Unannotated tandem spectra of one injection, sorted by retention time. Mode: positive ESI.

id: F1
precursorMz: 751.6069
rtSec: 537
mz_array: [209.0773, 237.1126, 335.1936, 471.3472, 472.3399, 565.4426, 566.4446, 567.4476, 747.5945, 748.5810, 749.4974, 749.5847, 751.6074]
intensity_array: [2, 3, 2, 5, 3, 35, 11, 3, 2, 18, 2, 9, 100]

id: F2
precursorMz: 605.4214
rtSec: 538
mz_array: [602.4898, 603.3994, 605.4241]
intensity_array: [6, 9, 100]

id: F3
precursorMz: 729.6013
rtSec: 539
mz_array: [197.0747, 253.1083, 321.2046, 323.2215, 449.3607, 450.3662, 451.3675, 543.4352, 544.4459, 547.4046, 559.4745, 685.4404, 727.4171, 727.6553, 729.6010]
intensity_array: [1, 2, 2, 2, 28, 6, 2, 5, 2, 2, 1, 2, 1, 3, 100]

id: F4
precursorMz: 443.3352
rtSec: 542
mz_array: [163.0730, 179.0754, 441.2841, 443.3351]
intensity_array: [2, 2, 2, 100]

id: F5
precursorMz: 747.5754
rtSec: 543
mz_array: [251.1198, 283.2625, 307.1895, 421.3267, 437.2916, 447.3434, 463.3794, 561.4155, 562.4191, 563.4185, 577.4340, 745.5984, 747.5777]
intensity_array: [5, 4, 10, 7, 3, 9, 4, 9, 6, 5, 4, 17, 100]

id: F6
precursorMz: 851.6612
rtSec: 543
mz_array: [663.4893, 665.4996, 666.5002, 667.5121, 849.6743, 851.6599]
intensity_array: [1, 20, 10, 2, 2, 100]

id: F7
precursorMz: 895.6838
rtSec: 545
mz_array: [709.5307, 710.5250, 893.6504, 895.6854]
intensity_array: [12, 10, 2, 100]

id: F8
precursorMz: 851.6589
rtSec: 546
mz_array: [665.4973, 666.5035, 667.5056, 848.6407, 849.6312, 849.6797, 851.6586]
intensity_array: [18, 8, 3, 1, 1, 2, 100]

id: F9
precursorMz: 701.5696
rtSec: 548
mz_array: [181.0829, 195.0976, 209.1503, 231.1329, 305.2432, 325.1356, 345.2748, 365.2663, 366.2690, 379.2834, 380.2831, 385.1828, 421.3286, 422.3338, 423.3334, 449.3577, 490.3916, 491.4096, 492.4149, 515.4095, 516.4084, 517.4189, 518.4217, 521.4174, 660.5300, 699.5718, 701.5696]
intensity_array: [2, 1, 2, 1, 1, 1, 3, 4, 1, 20, 4, 2, 7, 3, 1, 2, 2, 11, 2, 21, 7, 5, 2, 2, 1, 1, 100]

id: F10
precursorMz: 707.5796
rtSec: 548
mz_array: [268.2651, 283.2786, 421.3255, 422.3336, 449.3667, 492.4086, 493.4118, 517.4246, 518.4217, 521.4188, 522.4225, 523.4149, 535.4365, 703.5869, 704.5876, 705.3736, 705.5768, 707.5801]
intensity_array: [4, 2, 3, 5, 2, 2, 2, 2, 3, 44, 20, 2, 2, 4, 35, 2, 16, 100]

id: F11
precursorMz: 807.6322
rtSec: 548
mz_array: [621.4719, 622.4737, 623.4771, 805.5814, 805.6348, 807.6326]
intensity_array: [25, 9, 4, 1, 2, 100]

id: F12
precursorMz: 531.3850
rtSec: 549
mz_array: [181.0811, 197.0808, 529.3574, 531.3870]
intensity_array: [2, 2, 2, 100]

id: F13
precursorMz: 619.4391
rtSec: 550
mz_array: [477.9826, 540.0062, 558.0187, 617.4217, 619.4401]
intensity_array: [4, 8, 3, 4, 100]

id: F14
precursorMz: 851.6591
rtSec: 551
mz_array: [665.4212, 665.4966, 666.5015, 667.4957, 851.6589]
intensity_array: [1, 23, 10, 2, 100]

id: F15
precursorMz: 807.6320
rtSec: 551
mz_array: [181.0865, 621.4688, 622.4709, 623.4833, 624.4904, 804.6495, 805.6532, 807.6345]
intensity_array: [1, 30, 8, 4, 1, 2, 4, 100]

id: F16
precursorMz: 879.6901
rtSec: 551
mz_array: [693.5226, 694.5289, 877.6826, 879.6884]
intensity_array: [7, 2, 2, 100]

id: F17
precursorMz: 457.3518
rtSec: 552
mz_array: [183.0665, 197.0804, 457.3524]
intensity_array: [7, 6, 100]

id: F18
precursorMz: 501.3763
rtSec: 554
mz_array: [499.3170, 499.3418, 501.3784]
intensity_array: [3, 4, 100]

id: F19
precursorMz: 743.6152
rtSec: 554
mz_array: [463.3748, 464.3728, 557.4586, 741.4504, 741.5458, 743.6153]
intensity_array: [23, 7, 7, 10, 5, 100]

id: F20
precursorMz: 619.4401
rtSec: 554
mz_array: [477.9895, 540.0058, 558.0173, 617.5725, 619.4384]
intensity_array: [3, 12, 4, 3, 100]

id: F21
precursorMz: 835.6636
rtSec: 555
mz_array: [649.5056, 650.5129, 651.4987, 833.6001, 835.6613]
intensity_array: [9, 3, 2, 2, 100]

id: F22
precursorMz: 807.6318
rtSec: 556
mz_array: [621.4712, 622.4733, 623.4776, 807.6329]
intensity_array: [29, 10, 3, 100]

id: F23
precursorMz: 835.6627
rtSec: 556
mz_array: [397.2714, 649.4980, 650.5127, 651.5023, 833.6349, 835.6654]
intensity_array: [2, 10, 4, 3, 1, 100]

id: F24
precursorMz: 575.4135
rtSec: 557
mz_array: [573.4036, 575.4135]
intensity_array: [3, 100]

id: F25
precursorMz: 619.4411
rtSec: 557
mz_array: [477.9912, 540.0035, 558.0048, 619.4419]
intensity_array: [4, 10, 5, 100]

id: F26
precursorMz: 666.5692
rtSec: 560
mz_array: [153.1289, 169.1573, 477.3889, 663.4639, 663.5457, 664.4696, 664.5499, 666.5711]
intensity_array: [10, 12, 15, 82, 100, 84, 39, 81]

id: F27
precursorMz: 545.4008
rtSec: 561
mz_array: [543.3912, 545.4028]
intensity_array: [8, 100]

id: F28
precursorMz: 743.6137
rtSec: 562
mz_array: [463.3743, 464.3794, 557.4522, 558.4600, 652.9417, 741.4371, 743.6146]
intensity_array: [21, 10, 4, 2, 1, 1, 100]

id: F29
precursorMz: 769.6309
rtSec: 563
mz_array: [181.0835, 195.0943, 237.1036, 303.2270, 396.1673, 489.3936, 490.3935, 580.4572, 583.4667, 584.4672, 765.6136, 766.5404, 766.6205, 767.5305, 767.6370, 769.6287]
intensity_array: [3, 2, 4, 7, 2, 23, 8, 4, 23, 8, 5, 5, 35, 5, 15, 100]

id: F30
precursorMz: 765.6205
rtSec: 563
mz_array: [407.2049, 489.3894, 577.4409, 578.4444, 579.4601, 580.4584, 583.4753, 762.5907, 763.6054, 765.6196]
intensity_array: [3, 16, 25, 8, 29, 9, 10, 21, 100, 92]

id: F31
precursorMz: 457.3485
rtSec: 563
mz_array: [195.0994, 261.1221, 455.2264, 457.3477]
intensity_array: [4, 4, 4, 100]

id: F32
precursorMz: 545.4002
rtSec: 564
mz_array: [543.3795, 543.4321, 545.4004]
intensity_array: [6, 4, 100]

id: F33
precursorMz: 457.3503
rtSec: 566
mz_array: [253.1429, 457.3503]
intensity_array: [3, 100]

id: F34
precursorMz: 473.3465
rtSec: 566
mz_array: [471.2872, 473.3460]
intensity_array: [4, 100]

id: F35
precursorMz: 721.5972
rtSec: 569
mz_array: [437.3079, 535.4347, 536.4367, 537.4443, 718.6180, 719.5814, 721.5991]
intensity_array: [3, 49, 12, 4, 2, 20, 100]

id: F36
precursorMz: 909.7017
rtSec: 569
mz_array: [723.5471, 724.5472, 907.6331, 909.6989]
intensity_array: [25, 8, 4, 100]

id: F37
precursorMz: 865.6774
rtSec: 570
mz_array: [679.5173, 680.5227, 681.5293, 862.6810, 865.6765]
intensity_array: [18, 6, 4, 2, 100]

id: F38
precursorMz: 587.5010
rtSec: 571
mz_array: [305.2496, 587.5010]
intensity_array: [4, 100]

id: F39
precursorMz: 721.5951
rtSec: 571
mz_array: [283.2784, 522.4201, 535.4332, 536.4380, 537.4378, 718.5991, 719.5815, 721.5963]
intensity_array: [1, 1, 37, 9, 2, 3, 11, 100]

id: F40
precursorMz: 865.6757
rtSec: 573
mz_array: [679.5139, 680.5161, 862.6204, 863.0844, 865.6741]
intensity_array: [23, 7, 1, 1, 100]

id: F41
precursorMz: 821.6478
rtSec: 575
mz_array: [635.4874, 636.4888, 637.4910, 818.5515, 819.6354, 821.6477]
intensity_array: [24, 11, 5, 2, 2, 100]

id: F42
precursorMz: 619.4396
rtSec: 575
mz_array: [540.0066, 617.4272, 619.4386]
intensity_array: [9, 3, 100]

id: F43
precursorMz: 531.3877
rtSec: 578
mz_array: [271.1153, 529.3701, 531.3882]
intensity_array: [2, 4, 100]

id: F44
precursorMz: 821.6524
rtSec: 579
mz_array: [193.0847, 351.2527, 635.4865, 636.4858, 637.4988, 638.5069, 817.6384, 818.5764, 818.6597, 819.0904, 819.5743, 819.6743, 821.6483]
intensity_array: [1, 1, 22, 7, 5, 2, 1, 1, 2, 1, 1, 1, 100]

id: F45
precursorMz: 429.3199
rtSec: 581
mz_array: [427.2212, 427.3099, 429.3183]
intensity_array: [4, 4, 100]

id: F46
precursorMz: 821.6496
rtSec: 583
mz_array: [635.4879, 636.4883, 637.4895, 638.5069, 818.6667, 819.6436, 819.6940, 821.6493]
intensity_array: [23, 10, 1, 1, 1, 1, 1, 100]

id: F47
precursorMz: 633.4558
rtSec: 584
mz_array: [195.1036, 383.2828, 631.4075, 633.4568]
intensity_array: [5, 7, 9, 100]

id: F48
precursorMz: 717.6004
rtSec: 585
mz_array: [421.3301, 449.3608, 450.3633, 463.3774, 464.3800, 489.3891, 529.4236, 530.4254, 715.5861, 717.6021]
intensity_array: [3, 9, 3, 17, 6, 2, 17, 5, 59, 100]

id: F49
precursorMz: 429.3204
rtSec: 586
mz_array: [429.3215]
intensity_array: [100]

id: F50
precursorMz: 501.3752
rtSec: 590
mz_array: [255.1184, 275.1654, 499.3287, 501.3763]
intensity_array: [5, 3, 4, 100]

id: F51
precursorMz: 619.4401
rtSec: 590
mz_array: [181.0888, 291.1622, 476.0014, 540.0081, 617.4175, 619.4396]
intensity_array: [3, 4, 3, 9, 5, 100]

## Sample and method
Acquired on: maXis
Study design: Synthetic mixtures of acyl esters were made by esterification with fatty acids of different chain lengths and analysed by LC-MS/MS to create reference MS/MS spectra. These spectra support reverse metabolomics searches of public data. No biological comparison is designed.
Material: synthetic acyl ester mixture with fatty acid C11:0
Method: LC-MS/MS, maXis Q-ToF, positive mode
Run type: standard
Dataset: Synthetic mixtures of acyl esters
Accession: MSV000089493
